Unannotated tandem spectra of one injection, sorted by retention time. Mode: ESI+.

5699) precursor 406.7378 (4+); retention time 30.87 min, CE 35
mz	374.120	465.559	489.246	492.747	498.587	683.204	697.767
intensity	16	23	7	3	100	2	7

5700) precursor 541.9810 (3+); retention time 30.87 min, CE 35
mz	465.491	489.292	492.788	498.547	678.771	680.149	683.221	697.733	747.244	748.780
intensity	22	16	11	100	13	10	14	75	57	63

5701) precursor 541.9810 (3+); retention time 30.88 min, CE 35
mz	465.584	489.161	498.663	633.243	641.085	678.739	697.763	747.232	748.434	749.160
intensity	23	13	100	7	8	17	59	45	38	37

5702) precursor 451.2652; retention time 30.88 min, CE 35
mz	156.973	275.166	292.258	303.230	320.223	321.265	338.214	415.314	433.481	434.361
intensity	10	13	9	15	47	15	75	11	14	100

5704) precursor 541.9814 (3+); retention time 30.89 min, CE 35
mz	465.496	489.160	492.734	498.558	640.979	678.693	679.978	697.728	747.259	748.706
intensity	27	26	8	100	13	19	10	91	68	84

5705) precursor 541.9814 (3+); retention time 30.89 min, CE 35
mz	465.507	489.152	498.641	641.174	678.833	697.736	747.064	747.739	748.557	749.205
intensity	26	14	100	16	28	59	28	27	37	31

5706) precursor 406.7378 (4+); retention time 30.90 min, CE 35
mz	367.179	374.085	465.511	489.160	492.688	498.525	697.496	698.135
intensity	2	14	22	6	4	100	4	4

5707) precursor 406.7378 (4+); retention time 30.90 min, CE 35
mz	367.208	374.141	465.552	489.236	498.575	697.451	698.180
intensity	2	14	21	5	100	4	5

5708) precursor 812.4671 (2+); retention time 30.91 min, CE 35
mz	585.516	679.942	683.223	739.690	747.234	748.667	1020.595	1039.764	1358.785	1359.866
intensity	24	22	19	37	91	100	16	48	54	24

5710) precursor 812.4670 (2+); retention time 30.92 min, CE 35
mz	585.353	680.164	683.272	697.503	739.730	747.248	748.660	1039.705	1358.813	1359.871
intensity	19	29	16	15	36	76	100	39	46	24

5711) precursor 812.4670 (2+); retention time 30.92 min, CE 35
mz	585.409	680.173	697.741	739.660	747.276	748.702	1039.689	1040.681	1358.798	1359.852
intensity	20	26	17	34	70	100	34	17	39	28

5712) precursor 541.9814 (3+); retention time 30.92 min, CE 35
mz	465.711	489.339	498.568	499.408	641.196	678.865	697.762	747.321	748.678	749.756
intensity	26	13	100	14	28	56	55	50	67	15

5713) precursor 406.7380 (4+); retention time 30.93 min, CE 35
mz	374.152	465.479	466.162	489.211	492.762	498.595	697.667
intensity	13	15	2	7	2	100	8

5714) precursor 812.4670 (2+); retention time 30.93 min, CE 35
mz	585.381	680.201	697.788	739.702	747.328	748.700	749.613	1039.688	1358.786	1359.854
intensity	24	26	18	39	84	100	18	34	42	27

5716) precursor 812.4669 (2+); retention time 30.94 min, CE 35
mz	585.376	680.178	683.199	697.719	739.519	747.228	748.663	1039.702	1358.771	1359.813
intensity	23	26	23	24	22	58	100	39	55	23

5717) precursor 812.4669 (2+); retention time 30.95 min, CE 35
mz	680.171	697.633	739.781	747.256	748.499	749.190	1039.672	1040.762	1358.755	1359.809
intensity	33	27	40	100	90	52	44	24	49	28

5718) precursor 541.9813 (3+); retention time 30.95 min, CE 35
mz	498.524	499.198	641.183	678.663	679.354	697.509	698.202	747.310	748.449	749.191
intensity	100	22	55	88	28	36	39	39	49	30

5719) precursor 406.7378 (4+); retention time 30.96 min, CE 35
mz	374.226	465.595	489.288	492.717	498.619	697.686
intensity	16	23	7	4	100	7

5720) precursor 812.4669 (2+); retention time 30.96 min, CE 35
mz	585.378	697.706	739.468	740.235	747.337	748.400	749.158	1039.717	1358.796	1359.812
intensity	28	32	33	28	100	99	90	40	49	37

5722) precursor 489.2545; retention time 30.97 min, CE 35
mz	148.028	229.149	243.104	247.075	296.117	324.071	342.110	453.147	455.471	471.220
intensity	15	6	28	100	17	51	69	7	5	27

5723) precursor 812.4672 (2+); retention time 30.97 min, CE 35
mz	585.373	680.226	697.826	739.758	747.249	748.461	749.107	1039.711	1358.792	1359.787
intensity	25	33	24	40	100	62	59	33	55	37

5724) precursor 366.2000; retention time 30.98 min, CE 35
mz	240.100	334.245	357.212
intensity	2	4	100

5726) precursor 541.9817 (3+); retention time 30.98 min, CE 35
mz	465.620	498.538	509.303	608.137	641.078	678.783	697.736	747.031	747.753	748.830
intensity	15	40	11	10	64	100	24	19	14	37

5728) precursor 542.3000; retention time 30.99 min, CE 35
mz	456.059	465.671	481.078	484.554	489.119	489.842	492.412	498.665	509.346	520.474
intensity	5	29	19	3	11	5	3	100	21	4

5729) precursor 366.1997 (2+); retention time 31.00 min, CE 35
mz	240.136	334.172	339.467	348.492	357.195	358.274	474.409	582.335
intensity	3	5	3	34	100	2	3	14

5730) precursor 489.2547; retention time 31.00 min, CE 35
mz	147.982	229.116	243.013	247.162	296.110	324.115	342.197	453.245	470.652	471.312
intensity	16	6	24	100	15	50	68	6	9	24

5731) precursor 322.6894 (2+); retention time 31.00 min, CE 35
mz	175.011	288.332	304.866	311.016	313.727	339.041	401.319	424.022	435.129	452.118
intensity	47	18	9	3	72	19	8	21	4	100

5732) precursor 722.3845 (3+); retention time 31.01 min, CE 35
mz	583.204	620.686	641.107	659.052	664.777	672.791	678.763	711.226	960.811	1017.468
intensity	12	29	37	68	65	13	100	17	22	11

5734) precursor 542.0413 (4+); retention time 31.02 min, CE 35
mz	481.013	498.594	509.198	608.069	641.119	678.779	697.717	747.281	748.346	749.213
intensity	8	23	6	8	51	100	17	10	11	7

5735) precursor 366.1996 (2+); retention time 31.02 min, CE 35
mz	240.208	334.258	339.495	348.470	357.240	474.332	582.331
intensity	2	4	3	33	100	3	14

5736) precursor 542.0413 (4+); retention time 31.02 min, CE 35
mz	498.535	509.244	607.850	641.005	678.702	697.700	747.246	748.415	1974.890	1987.291
intensity	25	6	7	43	100	13	10	9	8	9

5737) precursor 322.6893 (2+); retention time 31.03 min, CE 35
mz	175.040	264.204	288.282	313.569	314.247	339.130	380.257	401.349	424.085	452.122
intensity	35	6	14	100	6	15	6	6	19	80

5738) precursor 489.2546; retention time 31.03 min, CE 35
mz	148.017	215.154	229.113	243.087	247.087	296.064	324.124	342.091	453.310	471.200
intensity	17	4	7	30	100	15	50	84	7	29

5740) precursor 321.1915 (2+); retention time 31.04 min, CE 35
mz	263.151	289.888	298.254	312.747	361.399	362.300	379.297	494.440	513.348
intensity	21	3	5	100	3	5	26	4	3

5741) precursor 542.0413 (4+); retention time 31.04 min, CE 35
mz	480.875	498.723	509.355	608.011	641.092	678.807	697.486	747.276	748.616	1987.564
intensity	8	19	10	9	50	100	7	7	11	8

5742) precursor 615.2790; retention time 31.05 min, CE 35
mz	240.217	247.155	351.195	358.161	369.219	373.247	376.126	466.330	484.260	597.300
intensity	12	100	43	17	53	10	27	23	7	46

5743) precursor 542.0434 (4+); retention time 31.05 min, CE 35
mz	481.030	498.547	509.241	607.879	620.661	640.982	678.677	697.720	747.261	748.770
intensity	6	21	11	8	5	52	100	16	10	14

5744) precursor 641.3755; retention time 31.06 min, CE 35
mz	251.192	343.266	361.313	362.352	364.250	379.258	382.305	400.200	513.382	623.465
intensity	7	8	40	11	22	100	33	21	6	8

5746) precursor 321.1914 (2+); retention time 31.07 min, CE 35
mz	263.129	289.678	298.308	312.803	361.292	362.274	379.279	380.392	494.436	513.295
intensity	20	2	7	100	3	5	25	2	4	3

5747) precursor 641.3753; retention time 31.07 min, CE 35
mz	235.214	351.365	361.321	362.281	364.348	379.377	382.321	400.313	513.336	623.429
intensity	7	6	47	9	21	100	36	25	7	7

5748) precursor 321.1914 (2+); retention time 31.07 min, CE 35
mz	263.138	264.240	289.797	298.437	312.880	361.302	362.274	379.323	380.360	513.313
intensity	20	4	3	5	100	3	5	21	6	3

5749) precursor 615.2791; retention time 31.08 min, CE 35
mz	222.202	240.149	247.058	351.216	358.179	369.276	373.262	376.110	466.324	597.361
intensity	11	13	100	54	25	62	12	31	26	57

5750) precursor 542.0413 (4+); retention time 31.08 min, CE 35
mz	481.007	498.636	509.333	608.095	641.093	678.776	697.764	747.215	748.480	1999.508
intensity	6	14	6	8	55	100	8	6	5	16

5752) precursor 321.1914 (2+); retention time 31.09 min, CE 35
mz	263.170	289.768	298.328	312.732	361.334	362.261	379.301	494.440	513.376
intensity	23	3	5	100	4	5	24	5	3

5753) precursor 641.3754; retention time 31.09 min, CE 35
mz	251.191	343.320	361.282	362.353	364.262	379.335	382.215	400.331	513.411	623.423
intensity	5	6	41	10	19	100	29	24	8	8

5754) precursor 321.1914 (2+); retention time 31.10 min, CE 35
mz	263.229	264.185	298.409	312.886	313.854	361.379	362.380	379.274	380.308	494.341
intensity	19	3	6	100	5	4	5	15	6	4

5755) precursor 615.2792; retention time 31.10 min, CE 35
mz	240.150	247.147	351.224	358.182	369.239	373.159	376.242	466.388	484.325	597.398
intensity	11	100	49	22	53	13	26	29	9	56

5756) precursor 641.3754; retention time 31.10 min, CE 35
mz	361.371	362.344	364.294	379.306	380.310	382.288	383.259	400.239	401.247	623.441
intensity	39	22	17	100	32	29	10	26	7	7

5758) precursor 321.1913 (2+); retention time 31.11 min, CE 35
mz	263.142	264.252	298.471	312.869	313.803	361.234	362.294	379.320	380.392	494.361
intensity	21	3	4	100	2	3	5	19	5	4

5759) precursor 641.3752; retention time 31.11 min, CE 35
mz	343.289	361.316	362.322	364.259	379.269	380.403	382.256	383.384	400.233	623.460
intensity	8	41	19	19	100	26	30	9	24	8

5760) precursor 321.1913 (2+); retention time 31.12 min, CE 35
mz	175.142	263.210	264.178	313.678	314.300	339.076	380.321	381.398	424.084	452.159
intensity	14	7	10	100	11	6	9	6	6	36

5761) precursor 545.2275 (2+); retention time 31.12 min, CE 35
mz	346.151	413.190	444.141	487.608	496.428	536.524	646.410	647.407	719.298	847.367
intensity	9	22	7	14	100	8	20	6	7	24

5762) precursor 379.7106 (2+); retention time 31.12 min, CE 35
mz	226.084	244.006	288.291	361.591	362.559	371.161	371.894	436.104	515.418	654.442
intensity	14	31	11	24	35	100	15	15	91	39

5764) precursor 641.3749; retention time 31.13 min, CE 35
mz	361.330	362.301	364.282	379.286	380.267	382.252	383.381	400.263	513.303	623.481
intensity	40	17	19	100	21	30	8	26	7	8

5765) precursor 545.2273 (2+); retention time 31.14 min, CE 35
mz	346.228	413.145	444.083	487.717	496.448	536.260	536.911	646.433	719.250	847.399
intensity	8	17	8	12	100	7	7	17	7	27

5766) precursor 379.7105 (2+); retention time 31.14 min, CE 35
mz	226.063	244.048	362.028	362.876	371.197	371.876	436.203	515.419	516.422	654.461
intensity	19	34	31	20	100	12	12	95	12	38

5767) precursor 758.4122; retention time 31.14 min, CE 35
mz	341.216	358.238	471.381	498.595	515.430	584.332	723.480	724.486	740.763	741.530
intensity	5	8	14	7	63	5	8	9	25	100

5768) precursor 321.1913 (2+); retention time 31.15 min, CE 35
mz	263.127	264.200	290.364	298.791	313.313	362.330	363.290	379.279	380.322	514.411
intensity	14	10	3	5	100	5	3	11	15	3

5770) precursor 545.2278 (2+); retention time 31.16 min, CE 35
mz	243.114	346.285	413.190	487.639	496.324	496.987	536.560	646.449	719.253	847.415
intensity	10	12	27	18	100	27	14	27	13	33

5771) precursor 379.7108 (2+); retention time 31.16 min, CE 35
mz	226.107	244.005	288.253	361.563	362.617	371.170	401.422	436.382	515.425	654.479
intensity	14	34	14	31	34	100	12	18	98	45

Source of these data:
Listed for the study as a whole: food metagenome, blank sample
Acquired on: LTQ-FT (Thermo Fisher Scientific)
Sample: food: Cheeses (processed); organism: food metagenome
Study: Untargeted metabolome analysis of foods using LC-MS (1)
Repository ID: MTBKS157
